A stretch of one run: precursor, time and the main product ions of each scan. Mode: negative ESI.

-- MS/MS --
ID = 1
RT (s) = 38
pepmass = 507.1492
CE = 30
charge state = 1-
Product m/z;int
124.0070;1.00

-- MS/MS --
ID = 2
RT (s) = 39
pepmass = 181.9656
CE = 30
Product m/z;int
124.0071;1.00
181.9661;0.03

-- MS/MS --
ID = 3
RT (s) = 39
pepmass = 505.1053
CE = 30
Product m/z;int
124.0071;1.00
249.0216;0.14

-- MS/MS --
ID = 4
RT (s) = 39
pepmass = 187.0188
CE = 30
Product m/z;int
125.0969;1.00
141.8678;0.95
145.0987;0.93
145.1109;0.21
187.0202;0.42

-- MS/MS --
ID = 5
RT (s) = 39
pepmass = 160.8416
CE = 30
Product m/z;int
59.0137;0.02
71.0139;0.01
73.0294;0.02
85.0294;0.01
89.0240;0.01
99.0087;0.01
99.0446;0.01
100.0402;0.01
113.0238;0.01
131.0345;0.01
160.8416;1.00

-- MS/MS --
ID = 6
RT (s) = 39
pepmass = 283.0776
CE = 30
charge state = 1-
Product m/z;int
61.9882;1.00

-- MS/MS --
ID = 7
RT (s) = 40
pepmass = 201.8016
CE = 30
Product m/z;int
74.0069;0.22
75.0105;0.04
76.0027;0.15
80.9650;0.49
81.9643;0.03
82.9609;0.30
88.0403;0.02
112.9372;0.02
114.9328;0.09
120.0123;0.13
121.0164;0.03
122.0079;0.10
136.0072;0.39
137.0109;0.15
138.0023;0.32
140.9481;0.01
164.8358;0.60
166.8330;0.22
201.8017;1.00

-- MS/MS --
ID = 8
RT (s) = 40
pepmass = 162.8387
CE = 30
Product m/z;int
59.0136;0.01
79.9571;0.01
103.0037;0.01
162.8387;1.00

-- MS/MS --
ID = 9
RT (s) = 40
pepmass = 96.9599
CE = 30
Product m/z;int
96.9225;0.01
96.9599;1.00
97.0042;0.01

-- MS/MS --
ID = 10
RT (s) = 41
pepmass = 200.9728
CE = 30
Product m/z;int
74.0068;0.24
75.0054;0.03
75.0104;0.11
76.0027;0.05
80.9650;0.80
81.9643;0.10
82.9608;0.11
87.0085;0.03
112.9372;0.09
113.9362;0.03
114.9328;0.03
120.0123;0.12
121.0161;0.14
122.0080;0.03
136.0071;0.33
137.0107;0.46
138.0023;0.10
163.8392;0.11
164.8357;1.00
165.8362;0.10
166.8328;0.31
200.9711;0.44

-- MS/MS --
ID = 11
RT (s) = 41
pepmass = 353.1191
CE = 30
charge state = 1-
Product m/z;int
61.9886;0.05
80.9650;0.02
88.0403;0.06
96.9603;0.03
115.0035;0.03
124.0072;0.43
124.9914;0.05
132.0300;1.00
146.0461;0.03
221.9512;0.08

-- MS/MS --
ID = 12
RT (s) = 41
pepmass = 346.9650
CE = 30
Product m/z;int
80.9650;0.09
96.9601;0.03
124.0071;0.17
124.9912;0.27
126.0030;0.09
136.0071;0.24
199.9688;1.00

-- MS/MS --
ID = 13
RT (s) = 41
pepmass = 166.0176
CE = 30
Product m/z;int
41.9985;0.03
69.0093;0.01
79.9572;0.05
80.9651;0.01
96.0200;0.02
102.0557;0.01
106.9806;0.05
123.0308;0.01
124.0152;0.31
166.0175;1.00

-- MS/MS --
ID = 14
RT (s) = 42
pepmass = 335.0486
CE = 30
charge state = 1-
Product m/z;int
167.0206;1.00

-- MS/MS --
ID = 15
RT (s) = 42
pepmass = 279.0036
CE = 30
Product m/z;int
110.9754;1.00
124.0070;0.03
125.8731;0.04
127.8700;0.07
132.0299;0.14
162.8391;0.02
167.0209;0.05
221.9505;0.04
243.0603;0.02

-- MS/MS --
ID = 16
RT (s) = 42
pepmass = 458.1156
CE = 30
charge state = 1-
Product m/z;int
167.0206;1.00
300.0383;0.07
342.0493;0.04

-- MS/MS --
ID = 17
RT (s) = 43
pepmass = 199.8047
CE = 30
Product m/z;int
74.0069;0.43
80.9650;0.92
112.9371;0.12
120.0122;0.33
136.0071;1.00
162.8387;0.14
164.8357;0.12
199.8047;0.31

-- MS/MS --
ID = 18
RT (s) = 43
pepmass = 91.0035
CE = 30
Product m/z;int
44.9981;1.00

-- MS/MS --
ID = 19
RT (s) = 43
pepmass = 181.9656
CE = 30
Product m/z;int
124.0070;1.00
181.9657;0.04

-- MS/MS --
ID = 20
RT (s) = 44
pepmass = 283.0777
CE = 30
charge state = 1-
Product m/z;int
61.9882;1.00
154.0618;0.02

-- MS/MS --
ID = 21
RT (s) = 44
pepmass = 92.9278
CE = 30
Product m/z;int
47.0023;0.01
92.9278;1.00

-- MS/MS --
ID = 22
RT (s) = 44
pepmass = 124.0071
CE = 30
Product m/z;int
79.9572;0.07
124.0070;1.00

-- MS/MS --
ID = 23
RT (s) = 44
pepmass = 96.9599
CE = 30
Product m/z;int
96.9224;0.02
96.9599;1.00

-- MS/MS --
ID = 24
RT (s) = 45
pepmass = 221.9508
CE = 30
Product m/z;int
79.9574;0.02
80.9648;0.02
96.9599;0.65
112.0017;0.04
134.9190;1.00
146.0458;0.04
154.0618;0.02
157.9891;0.13
164.0382;0.03
221.9506;0.42

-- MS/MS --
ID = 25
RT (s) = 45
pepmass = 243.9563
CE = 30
Product m/z;int
96.9599;1.00
124.0072;0.18
153.0305;0.03
168.0271;0.02

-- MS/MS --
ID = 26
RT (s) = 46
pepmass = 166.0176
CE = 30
Product m/z;int
79.9573;0.05
80.9651;0.01
102.0556;0.02
106.9807;0.04
124.0053;0.02
124.0174;0.02
166.0175;1.00

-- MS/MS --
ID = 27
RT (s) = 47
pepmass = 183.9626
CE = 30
Product m/z;int
124.0071;1.00
126.0026;0.11
183.9632;0.04

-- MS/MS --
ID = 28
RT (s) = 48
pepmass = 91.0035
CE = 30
Product m/z;int
44.9981;1.00

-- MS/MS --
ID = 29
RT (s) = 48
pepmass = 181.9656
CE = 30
Product m/z;int
124.0071;1.00
181.9659;0.03

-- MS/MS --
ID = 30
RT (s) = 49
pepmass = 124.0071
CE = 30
Product m/z;int
79.9573;0.07
124.0070;1.00

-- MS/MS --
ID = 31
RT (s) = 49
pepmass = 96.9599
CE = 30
Product m/z;int
96.9599;1.00

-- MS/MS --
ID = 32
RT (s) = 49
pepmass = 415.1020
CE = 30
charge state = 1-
Product m/z;int
124.0071;1.00

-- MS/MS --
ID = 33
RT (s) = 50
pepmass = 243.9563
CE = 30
Product m/z;int
96.9599;1.00
124.0072;0.19
132.0299;0.02
207.9467;0.03
243.9560;0.03

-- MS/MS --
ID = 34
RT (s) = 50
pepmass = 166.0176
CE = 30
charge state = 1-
Product m/z;int
41.9984;0.08
44.9980;0.02
79.9573;0.04
80.9650;0.05
96.0201;0.07
98.9555;0.03
124.0151;1.00
150.9703;0.03
166.0174;0.04

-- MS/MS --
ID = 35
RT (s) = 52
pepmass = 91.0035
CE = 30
Product m/z;int
44.9981;1.00

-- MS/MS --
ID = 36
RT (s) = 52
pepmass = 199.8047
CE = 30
Product m/z;int
74.0069;0.41
80.9651;0.83
112.9370;0.13
120.0122;0.31
132.0300;0.04
136.0071;1.00
162.8388;0.10
164.8359;0.08
199.8047;0.20

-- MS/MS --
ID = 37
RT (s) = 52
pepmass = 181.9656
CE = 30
Product m/z;int
96.9598;0.04
124.0071;1.00
181.9660;0.04

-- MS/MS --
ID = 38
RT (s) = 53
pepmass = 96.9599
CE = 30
Product m/z;int
96.9599;1.00

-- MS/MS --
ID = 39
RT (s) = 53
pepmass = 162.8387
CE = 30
Product m/z;int
59.0137;0.01
71.0138;0.01
73.0295;0.01
80.9647;0.02
89.0242;0.01
91.0550;0.01
104.0348;0.01
119.0495;0.01
162.8387;1.00

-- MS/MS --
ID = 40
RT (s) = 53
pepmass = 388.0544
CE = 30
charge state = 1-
Product m/z;int
96.9600;1.00
124.0076;0.02
200.9727;0.02

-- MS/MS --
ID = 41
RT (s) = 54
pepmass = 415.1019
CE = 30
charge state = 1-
Product m/z;int
124.0072;1.00

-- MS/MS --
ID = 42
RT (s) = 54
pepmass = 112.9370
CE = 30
Product m/z;int
41.9985;0.02
44.9981;0.52
57.0346;0.01
68.9955;0.03
69.0346;0.02
79.9574;0.01
85.0295;0.05
95.9520;0.03
112.9370;1.00

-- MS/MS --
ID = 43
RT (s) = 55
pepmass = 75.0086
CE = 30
Product m/z;int
72.9931;0.01
75.0086;1.00

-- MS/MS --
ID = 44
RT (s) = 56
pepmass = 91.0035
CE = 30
Product m/z;int
44.9981;1.00

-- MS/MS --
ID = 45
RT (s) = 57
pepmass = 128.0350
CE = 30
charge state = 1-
Product m/z;int
84.0454;0.01
128.0350;1.00

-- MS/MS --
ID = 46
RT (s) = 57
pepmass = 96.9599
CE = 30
Product m/z;int
96.9599;1.00

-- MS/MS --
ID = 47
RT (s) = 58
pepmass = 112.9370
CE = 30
Product m/z;int
44.9981;0.01
68.9957;0.01
79.9572;0.01
112.9370;1.00

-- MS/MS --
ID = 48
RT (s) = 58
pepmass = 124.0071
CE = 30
Product m/z;int
79.9572;0.08
124.0070;1.00

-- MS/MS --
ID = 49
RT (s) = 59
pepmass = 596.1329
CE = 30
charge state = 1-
Product m/z;int
180.0663;0.05
234.9933;0.03
236.0002;0.04
251.9965;0.02
279.0067;0.04
307.0015;0.19
308.0080;0.02
325.0121;0.08
415.0584;1.00
416.0614;0.05

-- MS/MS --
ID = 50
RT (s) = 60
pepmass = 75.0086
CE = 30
Product m/z;int
47.0138;0.01
72.9930;0.01
75.0086;1.00

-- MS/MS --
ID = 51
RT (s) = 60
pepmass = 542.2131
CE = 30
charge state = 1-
Product m/z;int
96.9598;0.04
100.9135;0.03
112.9370;0.05
117.9013;0.03
124.0070;0.09
126.0027;0.04
170.9350;0.03
180.0662;1.00
189.9758;0.03
462.0876;0.04
538.7550;0.03

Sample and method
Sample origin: Mus musculus
Acquired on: Thermo Orbitrap Exploris 120
This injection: treatment: saline control (gavage); strain: C57BL/6J; material: ileal contents; time: 8 weeks; extract: 80% methanol-water; dose: 0 mg/kg
Data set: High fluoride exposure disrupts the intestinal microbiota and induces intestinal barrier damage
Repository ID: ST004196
